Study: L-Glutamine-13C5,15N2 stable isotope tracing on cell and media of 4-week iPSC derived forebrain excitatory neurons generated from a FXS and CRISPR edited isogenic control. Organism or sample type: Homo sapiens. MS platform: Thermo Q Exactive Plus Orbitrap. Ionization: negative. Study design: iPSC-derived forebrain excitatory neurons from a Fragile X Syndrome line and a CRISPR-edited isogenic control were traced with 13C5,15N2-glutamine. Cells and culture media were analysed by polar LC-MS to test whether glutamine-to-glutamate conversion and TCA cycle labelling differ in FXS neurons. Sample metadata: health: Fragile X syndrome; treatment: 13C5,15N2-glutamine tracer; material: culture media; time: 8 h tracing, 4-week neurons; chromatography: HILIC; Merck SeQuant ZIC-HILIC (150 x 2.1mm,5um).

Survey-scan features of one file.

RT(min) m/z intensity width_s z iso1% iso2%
2.88 161.082 1.3e6 12 - - -
2.88 214.073 1.3e6 12 - - -
2.88 185.083 1.3e6 12 - - -
2.88 183.067 1.3e6 12 - - -
2.88 74.023 1.3e6 12 - - -
2.88 225.089 1.2e6 9 - - -
2.88 201.078 1.2e6 12 - - -
2.88 164.046 1.2e6 10 - - -
2.88 188.057 1.2e6 9 - - -
2.88 155.035 1.2e6 9 - - -
2.88 200.094 1.2e6 12 - - -
2.88 135.067 1.2e6 9 - - -
2.88 100.998 1.1e6 6 - - -
2.88 174.078 1.1e6 10 - - -
2.88 119.060 1.1e6 12 - - -
2.88 96.008 1.1e6 12 - - -
2.88 156.056 1.1e6 12 - - -
2.88 159.030 1.1e6 10 - - -
2.88 140.046 1.0e6 7 - - -
2.88 139.050 1.0e6 10 - - -
2.88 196.062 1.0e6 12 - - -
2.88 162.078 1.0e6 12 - - -
2.88 203.093 9.9e5 12 - - -
2.88 160.062 9.8e5 10 - - -
2.88 75.007 9.7e5 35 - - -
2.88 166.061 9.6e5 10 - - -
2.88 100.039 9.4e5 14 - - -
2.88 89.023 9.2e5 155 - - -
2.88 204.089 9.0e5 12 - - -
2.88 151.050 9.0e5 10 - - -
2.88 178.061 9.0e5 10 - - -
2.88 142.040 8.9e5 10 - - -
2.88 73.016 8.9e5 9 - - -
2.88 151.062 8.9e5 7 - - -
2.88 113.034 8.8e5 10 - - -
2.88 191.093 8.4e5 12 - - -
2.88 158.072 8.2e5 12 - - -
2.88 127.050 8.1e5 10 - - -
2.88 110.024 8.0e5 10 - - -
2.88 135.019 7.9e5 10 - - -
